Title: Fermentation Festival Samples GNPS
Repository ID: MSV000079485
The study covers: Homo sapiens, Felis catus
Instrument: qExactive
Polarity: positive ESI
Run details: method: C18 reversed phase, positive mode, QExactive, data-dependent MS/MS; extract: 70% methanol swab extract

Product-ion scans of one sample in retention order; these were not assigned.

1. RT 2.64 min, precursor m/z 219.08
105.034, 999; 119.001, 54; 143.036, 121; 145.017, 98; 149.060, 138; 159.080, 74; 163.028, 480; 174.067, 77; 175.075, 41; 177.091, 73; 181.038, 81; 189.091, 229; 195.943, 60; 197.012, 47; 201.091, 92

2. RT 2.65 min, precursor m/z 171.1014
101.096, 74; 107.086, 644; 111.081, 49; 125.096, 999; 135.080, 85

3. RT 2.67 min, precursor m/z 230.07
105.034, 999; 110.105, 48; 145.017, 51; 149.060, 153; 163.028, 294; 179.001, 55; 181.038, 57; 197.012, 385; 207.054, 138; 215.022, 146

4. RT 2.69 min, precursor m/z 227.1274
107.086, 117; 109.101, 70; 111.044, 23; 111.081, 28; 121.101, 65; 123.081, 29; 125.096, 445; 135.080, 62; 135.117, 29; 143.107, 31; 145.101, 33; 151.112, 27; 153.091, 41; 153.127, 22; 163.112, 55; 171.101, 120; 189.112, 276; 227.127, 999

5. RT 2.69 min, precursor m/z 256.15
105.034, 999; 106.037, 60; 143.036, 411; 145.017, 111; 149.060, 256; 152.041, 64; 163.028, 461; 181.038, 112; 197.012, 45; 227.059, 117; 237.065, 43; 245.070, 321

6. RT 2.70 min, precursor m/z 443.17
105.034, 106; 149.060, 442; 187.008, 64; 233.078, 999; 247.007, 140; 273.023, 545; 291.034, 576; 339.091, 46

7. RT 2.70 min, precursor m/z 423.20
107.049, 50; 131.049, 43; 133.086, 54; 149.060, 216; 151.075, 40; 161.059, 92; 163.075, 153; 167.070, 999; 181.086, 57; 193.086, 180; 257.095, 45; 301.123, 42; 319.133, 80; 361.130, 61; 405.185, 67; 423.196, 489

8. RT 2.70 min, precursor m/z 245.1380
107.086, 206; 109.101, 55; 121.101, 94; 125.096, 999; 135.080, 121; 135.117, 49; 139.111, 78; 143.106, 42; 153.091, 67; 163.111, 91; 170.060, 55; 171.101, 231; 181.122, 53; 189.112, 660; 199.188, 56; 227.059, 215; 227.128, 270; 245.138, 478

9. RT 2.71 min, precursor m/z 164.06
116.966, 192; 117.966, 267; 139.982, 330; 140.982, 999

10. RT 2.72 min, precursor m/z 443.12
105.034, 152; 149.060, 725; 187.008, 103; 220.992, 53; 233.078, 999; 247.008, 226; 273.023, 933; 291.034, 976; 295.101, 64; 303.071, 45; 339.092, 90

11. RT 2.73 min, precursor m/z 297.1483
105.070, 82; 107.049, 456; 131.049, 195; 132.057, 82; 133.065, 999; 199.075, 140; 211.075, 361; 219.081, 64; 223.075, 255; 223.111, 143; 225.091, 126; 233.096, 68; 237.091, 791; 240.083, 73; 251.107, 118; 251.143, 97; 261.127, 328; 279.137, 602

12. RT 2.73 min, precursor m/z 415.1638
227.059, 170; 245.069, 999; 263.080, 663; 415.163, 88

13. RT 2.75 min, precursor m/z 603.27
227.058, 102; 245.069, 736; 263.080, 539; 415.163, 999; 441.151, 46

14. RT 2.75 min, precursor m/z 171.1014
101.096, 80; 107.086, 740; 111.081, 96; 125.096, 999; 135.080, 88

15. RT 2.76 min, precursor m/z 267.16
101.060, 82; 111.081, 105; 121.102, 112; 123.081, 183; 125.060, 104; 125.096, 148; 141.091, 117; 149.096, 174; 167.106, 147; 173.096, 97; 189.127, 230; 191.106, 325; 207.137, 229; 209.117, 999; 213.128, 105; 231.138, 247; 249.148, 492; 267.157, 484

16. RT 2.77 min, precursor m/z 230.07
105.034, 999; 110.105, 67; 145.017, 53; 149.060, 165; 163.028, 284; 179.001, 84; 181.038, 65; 197.012, 369; 207.054, 136; 215.022, 126

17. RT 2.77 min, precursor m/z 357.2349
102.068, 451; 124.081, 184; 133.086, 999; 137.060, 172; 146.094, 62; 163.076, 46; 177.112, 197; 203.069, 75

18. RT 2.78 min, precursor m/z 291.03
105.034, 246; 116.966, 54; 220.992, 360; 247.008, 999; 261.024, 77; 273.023, 494; 291.034, 499

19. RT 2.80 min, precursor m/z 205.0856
105.034, 187; 107.049, 61; 115.054, 108; 117.070, 369; 145.065, 999; 145.101, 67; 149.024, 136; 155.060, 115; 159.116, 109; 163.028, 153; 173.059, 773; 187.112, 64; 190.062, 272; 205.085, 211

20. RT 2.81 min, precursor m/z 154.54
100.991, 134; 105.034, 999; 106.037, 59; 109.101, 221; 113.964, 96; 119.002, 160; 137.096, 42; 145.017, 126

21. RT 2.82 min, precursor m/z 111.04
111.044, 299; 111.081, 999

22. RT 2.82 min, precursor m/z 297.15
107.049, 269; 131.049, 91; 133.065, 586; 199.075, 129; 211.075, 359; 219.080, 75; 221.096, 78; 223.075, 375; 223.111, 212; 225.091, 123; 233.096, 106; 237.091, 999; 239.106, 62; 250.099, 64; 251.106, 184; 251.143, 122; 261.127, 504; 279.137, 743

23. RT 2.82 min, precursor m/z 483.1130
105.034, 105; 149.060, 999; 247.008, 86; 273.023, 100; 291.034, 107; 361.075, 43

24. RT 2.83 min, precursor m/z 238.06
105.034, 999; 149.060, 520; 150.984, 168; 182.974, 53; 194.974, 46; 212.984, 191; 220.989, 78

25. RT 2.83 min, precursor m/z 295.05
179.001, 199; 197.012, 999; 215.022, 360; 237.091, 41; 267.054, 542; 277.121, 49; 285.064, 145; 295.048, 62

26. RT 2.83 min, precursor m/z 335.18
105.034, 999; 145.017, 47; 149.060, 145; 163.028, 171; 197.012, 108; 207.054, 357; 230.070, 695; 267.054, 340; 285.064, 98; 335.182, 713

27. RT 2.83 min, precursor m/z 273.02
105.034, 605; 116.966, 94; 202.981, 47; 204.998, 46; 219.013, 44; 220.992, 705; 229.045, 64; 247.008, 999; 261.023, 137; 273.023, 270

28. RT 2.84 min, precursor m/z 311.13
105.034, 113; 125.060, 49; 125.096, 45; 150.984, 104; 209.116, 51; 211.075, 999; 212.984, 108; 220.989, 64; 225.092, 73; 239.000, 237; 253.086, 226; 265.015, 107; 283.026, 244

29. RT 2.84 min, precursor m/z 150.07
105.034, 299; 106.037, 999

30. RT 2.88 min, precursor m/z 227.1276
107.050, 139; 107.086, 330; 109.101, 215; 111.044, 211; 119.086, 225; 121.029, 508; 121.101, 999; 123.080, 229; 135.117, 664; 139.112, 302; 145.101, 429; 151.112, 167; 153.127, 249; 163.112, 916; 181.122, 365; 191.107, 175; 209.117, 157; 227.127, 515

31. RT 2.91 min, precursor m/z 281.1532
107.049, 999; 121.065, 67; 133.065, 606; 145.064, 44; 147.080, 377; 161.096, 155; 187.112, 383

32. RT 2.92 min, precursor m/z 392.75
102.068, 268; 124.081, 135; 133.086, 713; 146.094, 44; 149.023, 999; 150.027, 499; 167.034, 62; 177.112, 148

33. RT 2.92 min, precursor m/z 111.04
100.251, 999

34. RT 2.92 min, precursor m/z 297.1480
105.070, 70; 107.049, 440; 131.049, 280; 132.057, 140; 133.065, 999; 149.060, 40; 159.080, 54; 177.091, 44; 199.075, 144; 211.075, 159; 223.075, 47; 225.091, 86; 237.091, 245; 279.137, 258

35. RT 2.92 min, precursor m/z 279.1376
103.056, 52; 107.051, 227; 117.070, 76; 123.044, 44; 131.049, 286; 132.057, 195; 133.065, 81; 135.081, 75; 149.023, 268; 185.096, 53; 199.075, 203; 211.075, 673; 223.075, 87; 225.091, 999; 237.091, 645; 251.106, 66; 261.127, 72; 279.136, 739

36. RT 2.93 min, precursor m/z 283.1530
101.060, 184; 107.049, 999; 107.086, 145; 135.117, 166; 137.096, 164; 145.101, 129; 149.023, 195; 149.096, 115; 163.112, 339; 165.090, 168; 183.101, 176; 187.111, 122; 189.128, 116; 205.122, 471; 223.132, 631; 247.132, 424; 265.143, 684; 283.151, 793

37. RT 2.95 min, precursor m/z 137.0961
107.086, 26; 109.065, 156; 109.101, 362; 119.049, 22; 119.086, 360; 122.036, 35; 137.096, 999

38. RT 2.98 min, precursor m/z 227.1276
107.086, 189; 109.101, 207; 111.044, 530; 111.080, 185; 119.086, 115; 121.028, 522; 121.101, 299; 123.080, 102; 125.096, 96; 135.117, 565; 145.101, 264; 153.127, 480; 163.111, 999; 165.055, 181; 181.122, 601; 191.106, 233; 209.117, 145; 227.127, 499

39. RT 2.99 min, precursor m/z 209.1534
107.086, 467; 109.101, 381; 111.044, 999; 111.081, 485; 119.086, 224; 121.065, 214; 121.101, 325; 133.101, 301; 135.117, 592; 145.101, 437; 149.060, 263; 149.096, 219; 153.091, 362; 153.127, 539; 163.112, 714; 181.122, 289; 191.106, 423; 209.153, 221

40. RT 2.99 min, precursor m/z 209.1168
107.086, 475; 109.101, 358; 111.044, 999; 111.081, 523; 119.086, 250; 121.101, 379; 133.101, 362; 135.117, 623; 145.101, 507; 149.060, 240; 149.096, 236; 151.112, 207; 153.091, 381; 153.127, 576; 163.111, 766; 181.122, 295; 191.106, 447; 209.117, 470

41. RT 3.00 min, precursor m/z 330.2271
107.086, 158; 109.102, 289; 125.060, 351; 127.112, 238; 133.101, 95; 149.132, 176; 153.091, 178; 167.107, 267; 167.143, 263; 195.101, 446; 209.117, 122; 213.112, 421; 259.170, 153; 266.211, 344; 277.122, 144; 277.179, 753; 284.222, 999; 330.228, 261

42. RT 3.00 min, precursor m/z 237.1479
107.086, 258; 109.065, 265; 109.101, 164; 121.065, 168; 121.101, 170; 127.112, 226; 133.101, 170; 139.075, 482; 151.075, 254; 151.112, 101; 159.117, 258; 173.132, 171; 175.075, 186; 177.090, 179; 191.144, 159; 201.127, 152; 219.138, 600; 237.147, 999

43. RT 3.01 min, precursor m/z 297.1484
105.070, 75; 107.049, 409; 131.049, 43; 133.065, 999; 135.044, 44; 137.060, 62; 197.060, 44; 199.075, 163; 211.075, 330; 213.091, 100; 223.075, 282; 225.091, 132; 237.091, 669; 251.106, 146; 261.127, 137; 279.137, 558; 297.146, 308

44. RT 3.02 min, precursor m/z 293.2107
107.086, 999; 109.065, 573; 109.101, 756; 119.086, 861; 123.081, 949; 125.096, 910; 127.112, 731; 133.101, 813; 135.080, 596; 135.117, 844; 137.096, 607; 147.117, 987; 149.096, 697; 151.111, 577; 153.091, 789; 159.117, 566; 175.148, 551; 275.200, 579

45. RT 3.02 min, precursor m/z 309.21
107.086, 841; 109.065, 999; 119.086, 664; 121.101, 768; 123.080, 936; 125.096, 914; 127.075, 643; 131.086, 528; 133.101, 573; 135.080, 633; 137.096, 527; 145.101, 619; 149.096, 564; 163.112, 828; 269.049, 642; 273.185, 869; 291.157, 654; 291.195, 980

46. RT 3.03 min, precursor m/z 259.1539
107.086, 61; 111.117, 96; 121.101, 626; 131.086, 58; 139.112, 999; 149.096, 83; 157.122, 49; 167.107, 50; 185.117, 84; 203.128, 666; 241.142, 80; 259.153, 287

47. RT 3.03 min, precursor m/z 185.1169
107.086, 173; 111.081, 53; 111.117, 138; 121.101, 999; 125.096, 59; 131.086, 106; 139.112, 559; 149.096, 110; 167.107, 105; 185.115, 200

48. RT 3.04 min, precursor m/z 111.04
107.695, 999

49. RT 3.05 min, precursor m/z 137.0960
109.065, 165; 109.101, 501; 117.070, 26; 119.049, 23; 119.086, 342; 122.037, 25; 137.096, 999

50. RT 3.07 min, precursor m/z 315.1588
105.070, 41; 107.049, 999; 133.065, 706; 149.060, 119; 211.075, 103; 225.092, 69; 237.090, 42; 279.138, 108

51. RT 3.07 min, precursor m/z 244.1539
109.101, 207; 113.060, 44; 119.086, 187; 137.096, 294; 155.106, 999; 227.128, 90

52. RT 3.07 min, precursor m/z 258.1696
104.071, 203; 109.101, 155; 119.086, 144; 137.096, 201; 155.106, 999; 181.122, 53; 212.201, 291; 222.149, 63; 240.159, 47

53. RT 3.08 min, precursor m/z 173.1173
101.060, 44; 109.101, 999; 113.060, 174; 113.096, 598; 117.070, 44; 119.086, 456; 122.019, 329; 127.076, 41; 127.112, 146; 131.085, 351; 132.003, 246; 137.096, 747; 145.065, 68; 145.100, 233; 149.940, 49; 150.014, 699; 155.106, 869; 158.109, 44

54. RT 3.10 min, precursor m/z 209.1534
107.086, 484; 109.101, 309; 111.081, 328; 119.086, 310; 121.065, 306; 121.101, 386; 127.075, 301; 133.101, 565; 135.117, 592; 139.112, 252; 145.101, 448; 149.060, 369; 151.112, 412; 153.091, 999; 163.112, 444; 173.132, 338; 191.143, 253; 209.153, 402

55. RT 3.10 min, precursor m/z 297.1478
105.070, 87; 107.049, 496; 109.065, 45; 131.049, 56; 133.065, 999; 135.044, 55; 137.060, 60; 211.075, 141; 225.091, 122; 237.091, 78; 279.136, 101

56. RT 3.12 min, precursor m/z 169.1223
105.070, 203; 107.086, 495; 109.065, 62; 109.101, 230; 111.081, 129; 123.081, 53; 123.117, 999; 127.112, 46; 133.101, 360; 141.127, 74; 151.112, 269; 169.122, 200

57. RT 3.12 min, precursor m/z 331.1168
109.065, 78; 125.096, 89; 137.060, 268; 149.060, 192; 151.075, 73; 161.060, 372; 165.054, 80; 193.066, 79; 213.091, 75; 221.059, 175; 225.091, 453; 241.085, 106; 253.085, 999; 254.093, 81; 281.081, 76; 285.112, 270; 313.106, 79; 331.115, 101

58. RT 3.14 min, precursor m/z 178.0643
107.049, 999; 108.053, 46; 119.049, 82; 163.006, 68; 169.059, 108; 178.064, 163

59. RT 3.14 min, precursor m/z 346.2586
125.096, 68; 130.123, 999; 142.122, 61; 155.107, 107; 160.133, 89; 166.123, 65; 173.117, 81; 184.133, 378; 196.133, 68; 202.143, 156; 211.132, 71; 225.111, 77; 275.201, 77; 292.226, 94; 293.210, 123; 305.049, 157; 310.237, 129; 328.248, 158

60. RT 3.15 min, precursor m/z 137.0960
107.086, 28; 109.065, 173; 109.101, 422; 119.049, 35; 119.086, 293; 122.037, 73; 137.096, 999

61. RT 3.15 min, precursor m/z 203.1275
107.086, 69; 111.117, 137; 121.101, 707; 131.086, 45; 139.112, 999; 149.096, 105; 185.116, 71; 203.127, 395

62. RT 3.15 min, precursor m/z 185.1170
101.060, 52; 107.086, 121; 111.117, 133; 121.101, 999; 131.086, 78; 139.112, 470; 149.096, 61; 185.115, 44

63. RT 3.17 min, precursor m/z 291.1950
105.070, 252; 107.086, 270; 109.065, 320; 109.101, 268; 119.086, 354; 133.101, 349; 135.080, 647; 137.096, 546; 145.101, 462; 147.117, 999; 149.096, 262; 163.111, 400; 173.132, 243; 197.133, 248; 215.143, 495; 255.173, 272; 273.184, 595; 291.194, 593

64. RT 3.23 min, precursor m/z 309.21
107.086, 935; 109.065, 753; 119.086, 548; 121.101, 634; 123.081, 949; 125.096, 774; 127.112, 521; 133.101, 576; 135.081, 522; 137.096, 557; 145.101, 780; 149.096, 626; 163.112, 832; 187.111, 541; 205.122, 869; 267.102, 843; 273.185, 747; 291.195, 999

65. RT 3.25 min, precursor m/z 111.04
103.077, 999

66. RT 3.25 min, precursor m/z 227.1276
107.049, 62; 107.086, 167; 109.101, 114; 119.086, 87; 121.065, 40; 121.101, 142; 123.081, 60; 125.096, 60; 133.101, 72; 135.117, 554; 145.101, 259; 149.132, 43; 151.112, 63; 163.112, 999; 181.122, 202; 209.116, 67; 209.153, 50; 227.127, 696

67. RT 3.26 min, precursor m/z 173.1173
101.060, 61; 109.065, 46; 109.101, 706; 113.060, 155; 119.086, 365; 122.019, 111; 127.112, 98; 131.086, 62; 132.003, 130; 137.096, 476; 150.014, 267; 155.106, 999; 155.126, 49

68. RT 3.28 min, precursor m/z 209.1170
105.070, 134; 107.049, 164; 107.086, 539; 109.065, 52; 109.101, 60; 117.070, 171; 119.086, 211; 121.065, 186; 121.101, 239; 125.060, 92; 133.101, 95; 135.081, 68; 135.117, 999; 145.101, 706; 149.060, 90; 151.112, 52; 163.112, 816; 209.116, 49

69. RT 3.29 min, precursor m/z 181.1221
105.034, 185; 107.050, 147; 107.086, 444; 111.044, 209; 119.086, 134; 121.065, 245; 121.101, 852; 123.081, 146; 125.060, 116; 135.080, 482; 135.117, 777; 139.112, 124; 139.982, 477; 145.101, 353; 163.076, 307; 163.112, 855; 171.065, 151; 181.122, 999

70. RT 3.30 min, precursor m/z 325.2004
107.049, 426; 107.086, 171; 109.065, 325; 113.060, 241; 119.086, 203; 121.101, 189; 123.080, 334; 125.096, 198; 127.112, 171; 131.049, 197; 137.096, 215; 149.096, 158; 151.112, 160; 161.096, 173; 271.169, 153; 289.179, 432; 307.189, 246; 325.198, 999

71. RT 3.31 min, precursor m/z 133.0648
103.055, 39; 105.070, 534; 133.065, 999

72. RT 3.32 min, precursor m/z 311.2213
105.070, 406; 107.086, 741; 109.101, 421; 123.081, 409; 125.096, 999; 127.112, 803; 133.101, 294; 147.117, 261; 149.096, 243; 155.107, 521; 165.127, 288; 175.148, 597; 189.127, 551; 193.159, 779; 211.075, 262; 211.169, 332; 275.200, 373; 293.210, 315

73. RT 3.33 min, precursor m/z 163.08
105.034, 999; 116.966, 57; 139.982, 484

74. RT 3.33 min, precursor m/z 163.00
105.034, 999; 116.966, 50; 139.982, 393
